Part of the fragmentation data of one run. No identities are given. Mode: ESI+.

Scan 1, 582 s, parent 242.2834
{"moz": [89.126, 113.130, 146.075, 188.117, 200.983, 212.205, 242.282], "rel_int": [112, 91, 49, 102, 50, 76, 999]}

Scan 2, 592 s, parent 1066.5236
{"moz": [343.707, 350.931, 599.175, 614.176, 614.364, 616.175, 617.183, 618.176, 921.199, 982.308], "rel_int": [104, 93, 95, 189, 104, 999, 245, 147, 100, 100]}

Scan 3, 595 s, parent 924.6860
{"moz": [329.275, 408.111, 473.339, 473.409, 474.339, 475.346, 644.009, 841.977, 922.007, 923.017], "rel_int": [56, 53, 999, 87, 327, 133, 64, 57, 317, 82]}

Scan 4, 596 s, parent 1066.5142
{"moz": [174.882, 443.302, 499.149, 614.182, 616.178, 616.257, 617.174, 618.192, 620.216, 628.068], "rel_int": [124, 115, 106, 197, 999, 147, 253, 234, 113, 115]}

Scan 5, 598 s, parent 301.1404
{"moz": [69.962, 123.078, 162.064, 209.757, 236.893, 245.072, 259.107, 260.126, 299.267, 301.140], "rel_int": [103, 133, 99, 108, 117, 106, 156, 113, 99, 999]}

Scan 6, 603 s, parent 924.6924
{"moz": [301.138, 302.139, 472.988, 473.339, 474.340, 475.352, 644.013, 656.510, 922.011, 923.024], "rel_int": [144, 90, 58, 999, 380, 90, 74, 62, 229, 119]}

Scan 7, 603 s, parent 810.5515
{"moz": [104.020, 117.094, 121.099, 136.062, 183.201, 184.073, 203.071, 239.104, 317.894, 583.471], "rel_int": [98, 86, 100, 92, 98, 999, 106, 90, 96, 93]}

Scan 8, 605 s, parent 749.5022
{"moz": [45.008, 128.020, 177.110, 181.133, 184.074, 212.985, 301.141, 302.143, 335.262, 749.504], "rel_int": [142, 131, 133, 129, 146, 142, 999, 264, 144, 185]}

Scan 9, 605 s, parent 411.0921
{"moz": [125.999, 172.997, 200.992, 232.174, 252.952, 255.927, 281.162, 309.193, 403.215, 411.093], "rel_int": [83, 78, 79, 78, 82, 83, 75, 74, 78, 999]}

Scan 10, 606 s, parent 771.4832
{"moz": [184.077, 199.091, 267.857, 274.881, 356.179, 388.989, 612.626, 733.015, 746.966, 771.485], "rel_int": [87, 79, 95, 74, 88, 81, 84, 82, 75, 999]}

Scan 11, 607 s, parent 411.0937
{"moz": [44.956, 184.068, 224.075, 233.187, 301.130, 337.748, 364.184, 382.313, 389.777, 411.091], "rel_int": [80, 80, 101, 96, 77, 112, 92, 89, 99, 999]}

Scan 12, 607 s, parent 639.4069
{"moz": [171.060, 293.235, 413.251, 413.316, 450.348, 466.735, 535.738, 553.290, 590.980, 639.404], "rel_int": [80, 76, 76, 83, 75, 78, 74, 104, 91, 999]}

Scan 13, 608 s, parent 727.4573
{"moz": [131.072, 188.065, 199.094, 279.158, 348.151, 542.472, 613.738, 724.560, 725.555, 727.456], "rel_int": [82, 81, 82, 70, 77, 86, 79, 71, 102, 999]}

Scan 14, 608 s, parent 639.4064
{"moz": [104.105, 140.065, 159.096, 331.016, 350.183, 397.455, 446.349, 471.230, 543.964, 639.404], "rel_int": [137, 107, 101, 101, 120, 101, 105, 101, 107, 999]}

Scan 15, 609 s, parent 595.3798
{"moz": [111.042, 133.039, 201.096, 243.123, 283.105, 313.267, 509.279, 546.619, 593.415, 595.381], "rel_int": [125, 134, 140, 134, 136, 129, 183, 127, 205, 999]}

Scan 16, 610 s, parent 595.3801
{"moz": [186.077, 232.117, 274.012, 331.183, 348.281, 505.261, 509.270, 538.973, 593.830, 595.380], "rel_int": [98, 79, 73, 88, 78, 80, 78, 73, 80, 999]}

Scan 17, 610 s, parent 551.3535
{"moz": [199.089, 215.158, 244.874, 271.150, 287.148, 323.025, 369.403, 518.275, 527.995, 551.353], "rel_int": [123, 135, 131, 115, 174, 127, 119, 117, 123, 999]}

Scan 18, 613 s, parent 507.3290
{"moz": [139.069, 155.067, 157.019, 160.033, 187.077, 199.100, 319.871, 435.226, 449.100, 507.327], "rel_int": [84, 87, 87, 86, 93, 98, 86, 144, 95, 999]}

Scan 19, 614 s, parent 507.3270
{"moz": [127.035, 142.060, 171.065, 259.110, 262.111, 349.146, 373.153, 443.030, 470.307, 507.329], "rel_int": [95, 77, 154, 93, 86, 82, 86, 87, 82, 999]}

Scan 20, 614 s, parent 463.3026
{"moz": [111.040, 130.997, 225.039, 225.066, 243.169, 245.858, 297.111, 367.393, 409.707, 463.304], "rel_int": [101, 116, 105, 112, 112, 112, 101, 97, 108, 999]}

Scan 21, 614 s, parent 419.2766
{"moz": [179.028, 275.062, 333.179, 334.152, 355.234, 357.316, 365.175, 399.253, 417.380, 419.275], "rel_int": [121, 106, 173, 113, 130, 130, 113, 111, 108, 999]}

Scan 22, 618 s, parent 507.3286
{"moz": [140.046, 155.067, 243.118, 260.122, 287.153, 381.183, 451.365, 463.828, 505.309, 507.328], "rel_int": [38, 46, 52, 40, 48, 42, 47, 48, 69, 999]}

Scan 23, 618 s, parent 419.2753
{"moz": [124.088, 142.041, 155.068, 184.914, 226.171, 231.245, 243.135, 313.201, 333.172, 419.276], "rel_int": [48, 41, 48, 59, 45, 42, 54, 51, 68, 999]}

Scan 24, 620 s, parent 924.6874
{"moz": [108.924, 301.147, 375.060, 473.337, 474.340, 475.349, 520.105, 613.576, 922.008, 923.010], "rel_int": [45, 43, 57, 999, 435, 104, 47, 54, 201, 70]}

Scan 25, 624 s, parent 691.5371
{"moz": [104.871, 124.993, 133.105, 184.072, 185.079, 428.967, 498.146, 549.487, 688.522, 691.529], "rel_int": [161, 149, 139, 999, 191, 141, 139, 290, 149, 292]}

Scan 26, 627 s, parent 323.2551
{"moz": [119.088, 141.161, 153.128, 185.149, 199.181, 247.233, 301.127, 315.107, 321.233, 323.253], "rel_int": [80, 67, 70, 66, 88, 133, 68, 68, 172, 999]}

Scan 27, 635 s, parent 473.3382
{"moz": [109.100, 175.213, 286.019, 288.850, 290.806, 294.847, 315.174, 324.331, 346.110, 473.344], "rel_int": [100, 130, 145, 140, 140, 100, 104, 121, 187, 999]}

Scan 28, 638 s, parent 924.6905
{"moz": [473.337, 474.341, 475.342, 922.011], "rel_int": [999, 426, 141, 88]}

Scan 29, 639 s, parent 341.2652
{"moz": [135.115, 142.122, 157.102, 214.037, 263.845, 282.270, 299.291, 300.313, 300.879, 341.264], "rel_int": [75, 96, 75, 84, 78, 79, 94, 90, 102, 999]}

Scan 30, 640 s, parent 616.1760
{"moz": [152.104, 323.190, 336.865, 487.156, 498.147, 557.163, 557.248, 558.164, 614.180, 616.174], "rel_int": [92, 111, 90, 75, 171, 680, 82, 563, 107, 999]}

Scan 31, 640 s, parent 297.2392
{"moz": [158.963, 161.129, 185.027, 201.181, 227.072, 230.029, 239.233, 240.233, 257.248, 297.238], "rel_int": [96, 99, 119, 96, 106, 108, 115, 114, 110, 999]}

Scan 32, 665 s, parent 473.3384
{"moz": [104.993, 124.088, 135.115, 170.086, 190.884, 318.951, 333.052, 337.179, 431.247, 473.337], "rel_int": [126, 124, 116, 133, 104, 104, 118, 135, 133, 999]}

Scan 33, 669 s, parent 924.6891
{"moz": [473.338, 474.340, 475.341, 922.008], "rel_int": [999, 549, 66, 128]}

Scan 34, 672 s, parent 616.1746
{"moz": [259.174, 297.913, 351.977, 413.970, 499.162, 555.141, 557.161, 558.169, 559.187, 616.175], "rel_int": [111, 115, 109, 142, 181, 121, 650, 689, 136, 999]}

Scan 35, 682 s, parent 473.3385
{"moz": [136.078, 153.003, 256.958, 261.181, 301.137, 369.686, 452.223, 453.369, 471.182, 473.337], "rel_int": [104, 81, 107, 82, 93, 126, 102, 86, 118, 999]}

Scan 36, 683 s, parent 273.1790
{"moz": [109.094, 149.133, 182.989, 214.223, 229.215, 230.218, 231.226, 233.135, 248.234, 270.143], "rel_int": [132, 128, 132, 143, 428, 999, 182, 130, 232, 137]}

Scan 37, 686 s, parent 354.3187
{"moz": [92.988, 124.995, 137.095, 148.091, 184.073, 186.073, 264.268, 331.300, 343.285, 349.313], "rel_int": [133, 115, 126, 117, 999, 130, 518, 254, 142, 154]}

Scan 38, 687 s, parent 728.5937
{"moz": [104.947, 144.093, 278.245, 279.248, 473.337, 474.342, 542.451, 543.484, 589.561, 726.506], "rel_int": [41, 46, 999, 233, 303, 121, 47, 53, 68, 62]}

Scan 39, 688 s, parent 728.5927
{"moz": [144.026, 184.071, 223.108, 278.245, 279.166, 279.249, 413.983, 473.338, 542.455, 589.559], "rel_int": [80, 109, 71, 999, 70, 161, 74, 373, 105, 95]}

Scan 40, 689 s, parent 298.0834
{"moz": [130.086, 140.150, 169.118, 184.239, 227.021, 236.884, 248.900, 256.262, 257.267, 282.043], "rel_int": [91, 84, 107, 100, 89, 102, 86, 999, 165, 96]}

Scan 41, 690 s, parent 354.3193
{"moz": [109.088, 125.001, 127.091, 173.096, 184.074, 225.096, 264.268, 265.270, 307.131, 313.291], "rel_int": [144, 260, 173, 166, 999, 151, 655, 189, 140, 264]}

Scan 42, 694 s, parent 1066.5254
{"moz": [162.918, 291.037, 557.154, 567.302, 614.183, 615.179, 615.498, 616.174, 617.171, 618.183], "rel_int": [92, 69, 69, 77, 78, 72, 69, 999, 308, 193]}

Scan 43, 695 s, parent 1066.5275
{"moz": [295.961, 352.194, 567.596, 609.736, 614.184, 615.174, 616.174, 617.178, 618.184, 622.053], "rel_int": [100, 108, 96, 99, 91, 124, 999, 526, 289, 96]}

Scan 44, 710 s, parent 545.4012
{"moz": [173.096, 255.145, 267.158, 282.283, 349.763, 375.160, 393.968, 451.239, 503.306, 545.397], "rel_int": [116, 86, 86, 96, 98, 90, 106, 101, 106, 999]}

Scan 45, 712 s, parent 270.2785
{"moz": [102.093, 107.059, 156.201, 168.096, 172.088, 176.019, 176.146, 233.238, 254.146, 270.277], "rel_int": [76, 69, 64, 74, 76, 67, 70, 75, 70, 999]}

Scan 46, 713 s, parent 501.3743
{"moz": [139.004, 155.120, 201.048, 231.118, 298.992, 319.105, 443.113, 487.297, 499.287, 501.374], "rel_int": [126, 145, 130, 119, 121, 198, 132, 213, 134, 999]}

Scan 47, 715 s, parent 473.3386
{"moz": [113.841, 116.073, 173.007, 177.129, 208.099, 245.135, 251.041, 309.109, 383.437, 473.336], "rel_int": [137, 149, 144, 164, 147, 137, 320, 139, 134, 999]}

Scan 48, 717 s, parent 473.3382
{"moz": [196.935, 251.047, 278.897, 342.161, 345.863, 363.170, 419.231, 438.244, 471.369, 473.335], "rel_int": [111, 223, 101, 130, 107, 154, 330, 115, 115, 999]}

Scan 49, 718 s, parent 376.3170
{"moz": [135.078, 187.148, 209.118, 218.862, 265.122, 304.257, 330.077, 331.382, 374.379, 376.318], "rel_int": [122, 142, 138, 120, 135, 122, 175, 120, 118, 999]}

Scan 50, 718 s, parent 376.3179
{"moz": [184.076, 196.074, 210.121, 216.232, 232.074, 245.120, 249.248, 352.754, 373.226, 376.318], "rel_int": [89, 74, 80, 76, 80, 89, 99, 113, 79, 999]}

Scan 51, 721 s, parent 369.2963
{"moz": [147.118, 159.114, 161.129, 194.102, 245.226, 246.944, 333.147, 336.172, 355.081, 369.296], "rel_int": [112, 99, 126, 113, 101, 113, 113, 167, 155, 999]}

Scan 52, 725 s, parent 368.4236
{"moz": [124.088, 200.203, 206.057, 213.136, 300.951, 329.878, 334.076, 348.288, 366.342, 368.427], "rel_int": [119, 125, 158, 117, 156, 143, 125, 165, 161, 999]}

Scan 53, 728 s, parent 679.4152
{"moz": [219.177, 264.278, 353.935, 380.093, 383.745, 399.205, 618.198, 676.379, 677.397, 679.414], "rel_int": [154, 150, 136, 154, 143, 143, 136, 150, 396, 999]}

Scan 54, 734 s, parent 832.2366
{"moz": [102.960, 167.060, 184.073, 185.073, 239.092, 299.065, 345.974, 355.071, 356.073, 776.584], "rel_int": [90, 88, 999, 116, 195, 234, 90, 166, 122, 88]}

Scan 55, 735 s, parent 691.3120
{"moz": [153.136, 184.070, 257.232, 280.256, 547.461, 549.490, 550.493, 568.974, 600.587, 691.310], "rel_int": [150, 235, 143, 201, 152, 231, 171, 180, 134, 999]}

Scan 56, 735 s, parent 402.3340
{"moz": [103.053, 121.064, 138.088, 139.097, 243.942, 247.929, 265.271, 302.159, 379.005, 402.335], "rel_int": [165, 321, 160, 150, 162, 129, 131, 152, 135, 999]}

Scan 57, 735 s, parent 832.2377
{"moz": [184.071, 221.082, 225.040, 285.008, 299.063, 355.068, 357.074, 415.039, 830.720, 832.234], "rel_int": [999, 233, 210, 147, 168, 417, 231, 161, 172, 216]}

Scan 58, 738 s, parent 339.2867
{"moz": [167.020, 216.095, 235.241, 271.972, 300.121, 301.148, 336.190, 336.993, 337.230, 339.285], "rel_int": [69, 79, 68, 97, 72, 69, 101, 104, 85, 999]}

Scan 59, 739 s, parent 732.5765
{"moz": [124.997, 150.832, 184.073, 184.104, 254.269, 581.259, 589.553, 591.574, 637.309, 732.572], "rel_int": [412, 180, 999, 182, 182, 185, 500, 241, 222, 283]}

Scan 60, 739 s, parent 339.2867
{"moz": [125.097, 151.115, 174.105, 226.991, 262.198, 265.258, 278.217, 291.841, 300.858, 339.286], "rel_int": [102, 73, 80, 112, 78, 77, 81, 71, 107, 999]}

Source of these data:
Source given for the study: mixed oral bacterial isolates
Mass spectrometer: maXis
Material: biofilm extract
Medium: SHI medium with sucrose
Title: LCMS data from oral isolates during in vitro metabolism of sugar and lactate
